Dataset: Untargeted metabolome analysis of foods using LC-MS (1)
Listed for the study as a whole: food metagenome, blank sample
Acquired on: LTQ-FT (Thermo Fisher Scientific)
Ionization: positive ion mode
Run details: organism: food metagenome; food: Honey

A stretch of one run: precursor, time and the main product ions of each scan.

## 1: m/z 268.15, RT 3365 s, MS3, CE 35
```
212.077   100
252.270   6
```

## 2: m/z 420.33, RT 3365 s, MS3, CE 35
```
217.063   100
204.171   63
203.140   61
218.201   53
275.253   50
276.222   24
147.081   19
274.229   13
204.985   8
350.266   4
258.175   3
147.939   3
172.996   2
219.203   2
```

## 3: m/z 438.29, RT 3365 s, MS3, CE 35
```
204.102   100
292.199   62
293.269   28
421.413   21
422.342   20
205.101   19
147.036   18
275.282   15
420.134   11
274.340   7
319.103   4
318.367   3
218.180   3
221.178   3
```

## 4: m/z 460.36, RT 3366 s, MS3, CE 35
```
314.288   100
315.352   6
```

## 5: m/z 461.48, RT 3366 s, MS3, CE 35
```
315.150   100
314.180   13
341.151   12
390.351   10
```

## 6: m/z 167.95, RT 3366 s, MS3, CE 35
```
109.878   100
125.971   80
149.965   57
137.973   44
127.029   13
97.902   4
```

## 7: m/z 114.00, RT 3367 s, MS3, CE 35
```
95.944   100
```

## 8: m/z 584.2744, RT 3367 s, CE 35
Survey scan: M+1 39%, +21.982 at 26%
```
421.343   100
439.295   93
420.337   87
438.280   74
275.161   8
276.286   3
464.250   3
567.138   2
```

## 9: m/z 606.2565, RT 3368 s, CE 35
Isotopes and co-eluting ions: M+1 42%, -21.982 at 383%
```
460.262   100
461.402   32
588.166   14
314.307   7
442.484   4
458.397   4
315.266   3
515.835   2
```

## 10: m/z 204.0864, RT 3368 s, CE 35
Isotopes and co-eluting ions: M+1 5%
```
168.028   100
113.953   59
186.101   44
137.871   36
155.913   19
95.962   18
125.919   17
144.034   10
150.036   9
144.840   5
127.027   2
```

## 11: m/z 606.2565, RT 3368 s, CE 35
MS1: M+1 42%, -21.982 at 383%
```
460.391   100
461.378   43
314.306   13
462.288   9
458.242   6
588.827   5
442.434   4
403.197   3
443.349   3
459.371   2
```

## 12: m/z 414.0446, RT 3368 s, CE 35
```
324.067   100
395.347   71
396.333   29
293.996   14
269.258   11
353.183   10
323.342   8
383.014   8
213.135   8
301.324   7
365.881   7
217.196   6
171.144   6
350.338   6
```

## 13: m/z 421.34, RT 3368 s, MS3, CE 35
```
204.202   100
218.240   88
203.060   73
217.066   58
276.167   51
275.254   45
205.070   29
148.093   11
210.162   11
147.069   8
351.184   7
350.296   6
319.224   6
219.324   6
```

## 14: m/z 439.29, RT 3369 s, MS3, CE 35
```
204.136   100
293.261   76
422.294   69
205.110   57
292.296   47
275.195   36
421.399   26
147.031   20
276.260   17
319.256   12
222.118   10
203.499   9
219.319   8
368.398   4
```

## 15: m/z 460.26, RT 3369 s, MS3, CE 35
```
314.309   100
315.327   15
312.074   4
168.117   2
```

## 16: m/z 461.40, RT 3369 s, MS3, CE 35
```
315.319   100
314.402   43
```

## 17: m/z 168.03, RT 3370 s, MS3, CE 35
```
109.957   100
149.979   93
125.851   54
138.100   23
124.221   11
126.929   8
140.070   8
121.929   6
97.960   5
98.802   3
```

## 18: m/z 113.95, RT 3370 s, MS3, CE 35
```
95.870   100
```

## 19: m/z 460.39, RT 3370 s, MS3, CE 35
```
314.257   100
315.300   12
```

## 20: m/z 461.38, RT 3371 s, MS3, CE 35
```
315.340   100
314.289   82
389.687   24
```

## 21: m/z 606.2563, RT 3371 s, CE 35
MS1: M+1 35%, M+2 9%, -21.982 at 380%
```
460.319   100
461.307   46
462.417   12
458.379   5
314.353   5
403.240   4
589.381   3
312.255   2
588.312   2
355.418   2
508.545   2
560.351   2
404.484   2
```

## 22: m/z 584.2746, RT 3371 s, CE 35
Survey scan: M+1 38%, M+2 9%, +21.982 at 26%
```
421.318   100
439.325   84
440.403   50
422.388   46
438.321   38
420.340   31
568.413   8
569.252   3
276.181   3
558.383   2
465.192   2
415.398   2
```

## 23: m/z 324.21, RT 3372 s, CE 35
```
268.234   100
281.193   10
212.095   4
```

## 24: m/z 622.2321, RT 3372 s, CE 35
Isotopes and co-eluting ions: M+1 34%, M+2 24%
```
476.113   100
460.461   18
478.703   17
356.155   17
```

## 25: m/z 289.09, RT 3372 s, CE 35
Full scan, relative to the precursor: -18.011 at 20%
```
271.058   100
126.989   33
253.145   19
280.057   19
222.903   12
193.055   7
261.121   6
243.087   6
234.911   5
229.127   5
191.077   4
246.902   4
162.985   4
241.180   3
```

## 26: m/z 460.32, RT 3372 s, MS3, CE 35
```
314.303   100
315.186   24
442.619   4
168.938   2
```

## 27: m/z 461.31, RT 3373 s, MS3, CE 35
```
315.233   100
314.369   86
316.231   51
265.719   24
168.286   7
```

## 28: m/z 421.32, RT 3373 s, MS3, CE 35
```
203.163   100
275.414   80
204.168   73
217.007   45
217.936   37
205.079   37
351.195   22
276.511   15
234.484   13
```

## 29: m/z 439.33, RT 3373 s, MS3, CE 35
```
205.093   100
293.306   83
206.048   48
423.428   43
421.397   41
204.039   40
422.177   21
147.923   20
275.266   19
292.316   17
219.069   16
277.433   15
276.344   15
173.016   12
```

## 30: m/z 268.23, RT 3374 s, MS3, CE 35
```
212.173   100
252.226   4
```

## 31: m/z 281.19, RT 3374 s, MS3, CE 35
```
197.237   100
210.922   80
264.226   42
265.102   40
195.917   31
239.178   29
209.977   26
253.194   21
266.255   20
231.147   18
223.937   18
209.311   10
198.112   9
225.327   8
```

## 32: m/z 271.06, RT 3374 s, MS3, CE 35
```
253.030   100
169.301   44
192.889   40
186.892   40
225.066   36
235.228   22
111.135   14
```

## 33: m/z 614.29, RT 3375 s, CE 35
```
420.320   100
438.361   60
468.324   50
450.435   37
275.307   6
596.276   4
533.522   3
452.161   3
570.221   3
583.318   2
394.740   2
```

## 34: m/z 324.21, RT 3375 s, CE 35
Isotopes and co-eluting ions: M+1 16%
```
268.151   100
281.146   17
212.174   3
309.309   2
```

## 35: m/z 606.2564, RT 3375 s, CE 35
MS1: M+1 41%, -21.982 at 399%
```
460.296   100
461.444   71
462.779   9
589.507   8
571.138   6
487.682   4
457.361   3
444.479   3
579.744   2
442.206   2
```

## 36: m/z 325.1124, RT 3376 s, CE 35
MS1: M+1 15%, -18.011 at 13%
```
269.146   100
289.904   48
308.228   33
268.138   21
270.247   14
309.089   9
271.906   9
236.095   7
282.334   7
283.215   5
162.894   5
284.778   4
233.208   3
248.172   3
```

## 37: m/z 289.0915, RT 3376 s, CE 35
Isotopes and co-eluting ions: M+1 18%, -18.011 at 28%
```
271.113   100
127.090   41
243.100   26
253.124   24
223.031   19
280.136   18
229.095   15
199.205   10
240.858   9
163.128   9
248.230   7
179.200   6
200.028   6
261.132   6
```

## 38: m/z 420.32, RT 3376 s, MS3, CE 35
```
217.237   100
204.138   82
275.371   64
203.039   50
217.978   33
274.206   22
146.824   11
155.047   11
198.993   10
208.114   5
149.164   4
```

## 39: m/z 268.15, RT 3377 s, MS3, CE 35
```
212.086   100
252.251   5
```

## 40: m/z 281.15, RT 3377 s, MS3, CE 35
```
197.098   100
211.038   63
265.762   63
266.367   41
252.157   23
238.371   15
224.155   10
253.421   8
239.301   7
185.124   6
```

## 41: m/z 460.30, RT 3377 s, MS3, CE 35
```
314.288   100
315.441   12
443.490   3
310.886   2
169.294   2
389.549   2
```

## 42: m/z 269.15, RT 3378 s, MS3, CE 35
```
212.775   100
253.165   33
```

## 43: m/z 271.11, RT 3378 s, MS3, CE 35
```
252.962   100
243.193   69
223.248   40
126.766   35
192.944   29
215.166   25
225.130   21
201.024   21
207.134   21
234.998   15
174.919   13
135.104   11
166.712   10
124.798   9
```

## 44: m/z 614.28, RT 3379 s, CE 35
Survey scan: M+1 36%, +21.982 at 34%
```
420.318   100
450.324   91
468.372   79
438.420   71
596.193   18
275.287   9
600.432   5
524.593   4
467.048   4
383.134   3
350.164   3
265.001   3
567.907   3
203.888   3
```

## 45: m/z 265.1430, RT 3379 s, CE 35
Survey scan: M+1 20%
```
247.095   100
229.135   45
209.009   36
205.013   26
151.051   14
218.980   13
153.072   12
201.194   10
191.007   10
187.067   8
184.926   8
181.179   7
177.045   6
203.143   5
```

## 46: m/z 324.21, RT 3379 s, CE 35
```
268.177   100
281.188   11
306.089   4
282.301   2
212.129   2
288.217   2
```

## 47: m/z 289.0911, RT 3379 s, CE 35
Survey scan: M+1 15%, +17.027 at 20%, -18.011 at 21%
```
271.103   100
126.969   89
280.206   17
253.059   16
199.158   14
162.851   12
208.122   12
222.811   8
260.841   7
243.198   6
210.935   5
180.963   5
188.000   5
244.059   4
```

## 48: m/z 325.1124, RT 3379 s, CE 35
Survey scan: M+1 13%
```
269.263   100
289.903   71
308.073   56
272.029   26
268.193   21
282.088   19
270.211   19
215.152   16
254.139   16
238.866   10
288.818   8
263.237   7
177.220   6
233.063   6
```

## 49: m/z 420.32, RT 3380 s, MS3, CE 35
```
275.371   100
217.450   38
202.971   21
216.784   19
204.062   11
147.025   7
145.987   6
184.921   3
```

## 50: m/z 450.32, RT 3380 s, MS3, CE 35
```
247.099   100
233.418   27
204.003   26
304.126   18
275.169   15
248.146   13
218.305   9
435.508   5
234.166   4
203.210   3
```

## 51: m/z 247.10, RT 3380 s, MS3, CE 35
```
229.144   100
205.025   25
163.097   20
219.156   18
201.232   15
203.393   9
189.066   8
151.073   5
145.021   5
214.433   5
170.077   5
187.064   4
161.058   4
104.926   4
```

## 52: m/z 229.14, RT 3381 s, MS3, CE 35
```
200.982   100
173.258   39
130.812   24
158.798   18
```

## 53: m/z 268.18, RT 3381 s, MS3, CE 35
```
212.045   100
252.159   7
```

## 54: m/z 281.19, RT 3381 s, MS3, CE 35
```
211.130   100
266.120   67
238.237   51
248.197   50
264.160   40
197.104   40
253.044   34
252.107   26
226.564   26
239.176   16
198.289   14
184.812   11
201.127   6
```

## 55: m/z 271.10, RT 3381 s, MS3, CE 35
```
253.083   100
197.246   20
225.428   20
215.169   18
240.962   17
228.243   17
212.181   14
202.934   13
194.859   11
207.124   9
211.044   7
154.854   5
```

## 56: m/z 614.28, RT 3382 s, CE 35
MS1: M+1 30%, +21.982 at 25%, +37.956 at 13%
```
450.360   100
438.384   93
468.382   91
420.391   90
275.188   8
596.526   6
266.703   5
198.868   4
380.213   3
```

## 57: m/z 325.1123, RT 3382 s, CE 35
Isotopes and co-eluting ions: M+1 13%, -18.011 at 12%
```
269.188   100
289.810   81
308.041   75
270.257   29
272.186   28
268.207   18
309.051   17
163.973   11
253.236   9
213.144   9
317.349   8
280.306   7
296.712   5
281.222   5
```

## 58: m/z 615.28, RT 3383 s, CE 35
```
451.331   100
420.343   92
469.424   77
450.321   76
468.418   65
421.348   42
438.390   37
439.481   37
596.958   15
412.157   9
362.939   9
570.407   9
495.083   5
597.690   5
```

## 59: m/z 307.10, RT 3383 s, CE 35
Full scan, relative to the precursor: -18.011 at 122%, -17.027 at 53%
```
289.106   100
145.058   71
261.074   18
271.119   17
242.916   16
252.972   11
290.103   11
247.133   10
126.919   9
217.014   8
211.082   7
288.150   7
279.107   7
201.184   6
```

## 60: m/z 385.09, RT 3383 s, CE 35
```
367.156   100
294.861   87
325.044   54
349.085   31
366.386   12
276.857   11
258.961   8
292.975   7
317.227   6
320.183   5
357.724   5
253.030   4
265.053   4
307.071   4
```

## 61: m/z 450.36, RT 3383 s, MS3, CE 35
```
247.139   100
234.198   53
305.349   52
203.124   48
204.221   41
275.402   39
304.274   39
233.145   30
435.412   25
217.271   24
218.327   18
177.082   16
380.284   11
176.266   5
```

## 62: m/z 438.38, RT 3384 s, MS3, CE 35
```
204.120   100
292.280   59
421.424   43
218.193   27
420.447   23
275.495   10
129.524   8
318.334   7
146.958   6
274.231   6
155.177   4
350.639   3
221.376   2
```

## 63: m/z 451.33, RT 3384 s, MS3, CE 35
```
204.159   100
416.317   93
248.150   88
218.193   53
276.365   30
234.319   29
```

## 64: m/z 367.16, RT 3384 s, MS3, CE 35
```
349.187   100
331.308   54
277.137   18
336.808   15
339.081   13
238.249   12
319.035   8
335.278   7
```

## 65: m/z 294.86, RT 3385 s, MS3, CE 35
```
285.302   100
264.945   72
277.035   47
258.884   23
```

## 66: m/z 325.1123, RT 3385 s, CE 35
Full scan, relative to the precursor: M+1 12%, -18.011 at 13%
```
268.159   100
288.777   68
269.255   38
271.066   16
307.094   13
162.895   8
258.992   6
252.902   5
222.889   3
212.206   3
144.936   3
247.102   3
126.977   2
281.292   2
```

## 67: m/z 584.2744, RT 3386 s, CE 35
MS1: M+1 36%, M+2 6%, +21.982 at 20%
```
438.364   100
420.324   86
464.254   4
275.240   3
566.193   3
```

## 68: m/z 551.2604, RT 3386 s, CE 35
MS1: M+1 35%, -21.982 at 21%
```
287.154   100
533.363   2
```

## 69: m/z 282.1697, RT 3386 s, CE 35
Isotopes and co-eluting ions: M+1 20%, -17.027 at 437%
```
264.820   100
241.114   5
191.958   5
191.106   3
205.065   2
```

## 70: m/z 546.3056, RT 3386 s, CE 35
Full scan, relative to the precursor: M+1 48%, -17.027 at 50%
```
528.378   100
458.553   64
527.190   45
369.346   40
281.169   35
486.527   24
320.302   24
322.838   21
189.197   19
386.104   14
```

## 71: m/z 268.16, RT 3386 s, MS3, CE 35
```
212.116   100
252.058   5
213.304   3
```

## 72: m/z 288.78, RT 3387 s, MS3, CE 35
```
179.010   100
183.098   46
242.955   30
```

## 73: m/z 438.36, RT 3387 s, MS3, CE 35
```
204.118   100
292.329   87
421.329   66
274.274   19
147.131   18
420.263   16
218.159   8
318.235   7
275.342   5
367.393   4
172.294   2
```

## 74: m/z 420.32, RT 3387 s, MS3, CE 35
```
217.195   100
203.146   76
204.168   46
275.278   46
147.103   23
274.293   22
218.184   11
205.464   5
155.118   2
247.573   2
```

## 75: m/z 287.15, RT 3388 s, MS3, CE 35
```
269.157   100
272.319   38
261.094   8
```

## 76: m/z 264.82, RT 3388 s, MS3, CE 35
```
246.234   100
247.234   99
236.334   42
222.168   41
178.208   24
```

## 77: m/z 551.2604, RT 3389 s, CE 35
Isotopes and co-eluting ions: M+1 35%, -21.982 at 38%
```
287.153   100
533.389   4
```

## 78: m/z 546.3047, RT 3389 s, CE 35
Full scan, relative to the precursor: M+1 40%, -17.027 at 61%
```
486.249   100
529.495   55
519.217   52
533.310   46
511.352   36
349.404   32
474.284   31
384.172   29
503.273   28
514.312   28
284.272   26
422.376   22
487.318   13
472.006   8
```

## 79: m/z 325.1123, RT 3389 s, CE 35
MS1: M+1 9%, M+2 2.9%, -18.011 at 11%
```
288.935   100
268.157   98
269.281   51
307.058   27
271.074   23
258.832   21
162.836   16
252.996   6
126.992   5
144.836   5
229.015   4
235.095   3
217.121   3
242.994   3
```

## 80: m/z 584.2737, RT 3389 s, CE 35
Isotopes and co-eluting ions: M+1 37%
```
438.276   100
420.367   100
566.165   14
319.243   4
320.126   3
548.277   3
464.022   2
275.298   2
```

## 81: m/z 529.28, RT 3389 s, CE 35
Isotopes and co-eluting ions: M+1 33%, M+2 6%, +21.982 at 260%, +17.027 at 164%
```
511.342   100
510.585   53
247.188   45
265.181   36
485.238   26
229.050   16
413.740   15
438.884   14
375.367   13
300.245   10
326.989   9
461.378   9
191.086   9
493.533   8
```

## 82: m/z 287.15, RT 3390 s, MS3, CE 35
```
269.278   100
243.125   54
```

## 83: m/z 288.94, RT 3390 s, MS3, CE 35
```
202.922   100
135.265   73
177.171   51
180.670   37
253.187   30
251.735   26
271.083   25
```

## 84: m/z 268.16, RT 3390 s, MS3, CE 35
```
212.168   100
252.189   6
```

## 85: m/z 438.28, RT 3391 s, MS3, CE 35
```
292.301   100
204.076   99
421.312   54
420.266   20
146.946   16
275.293   15
218.121   11
274.223   11
318.340   9
203.348   5
421.998   3
317.459   2
221.048   2
```

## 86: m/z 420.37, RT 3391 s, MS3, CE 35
```
217.127   100
203.171   44
204.230   27
275.375   25
274.386   19
217.988   10
146.912   7
349.393   6
256.986   4
```

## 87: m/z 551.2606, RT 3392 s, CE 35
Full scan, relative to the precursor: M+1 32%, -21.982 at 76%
```
287.148   100
533.275   3
```

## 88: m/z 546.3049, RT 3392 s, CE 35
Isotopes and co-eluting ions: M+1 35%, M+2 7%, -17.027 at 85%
```
529.249   100
528.216   44
510.479   24
517.053   23
532.073   14
378.354   14
384.317   11
293.351   11
221.970   9
282.134   9
337.902   6
502.303   5
442.285   5
```

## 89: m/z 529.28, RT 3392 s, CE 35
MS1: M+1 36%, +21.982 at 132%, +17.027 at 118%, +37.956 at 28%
```
247.128   100
265.008   91
510.203   36
510.995   21
229.163   19
492.906   14
483.250   8
342.193   7
457.745   7
436.990   7
511.618   7
173.157   6
370.868   5
186.905   3
```

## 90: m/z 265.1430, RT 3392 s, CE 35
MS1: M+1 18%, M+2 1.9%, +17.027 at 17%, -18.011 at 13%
```
248.134   100
238.241   38
220.157   13
230.086   8
210.157   6
206.088   5
192.026   3
```

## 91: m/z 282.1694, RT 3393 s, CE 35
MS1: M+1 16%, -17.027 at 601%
```
264.897   100
246.912   4
238.287   2
```
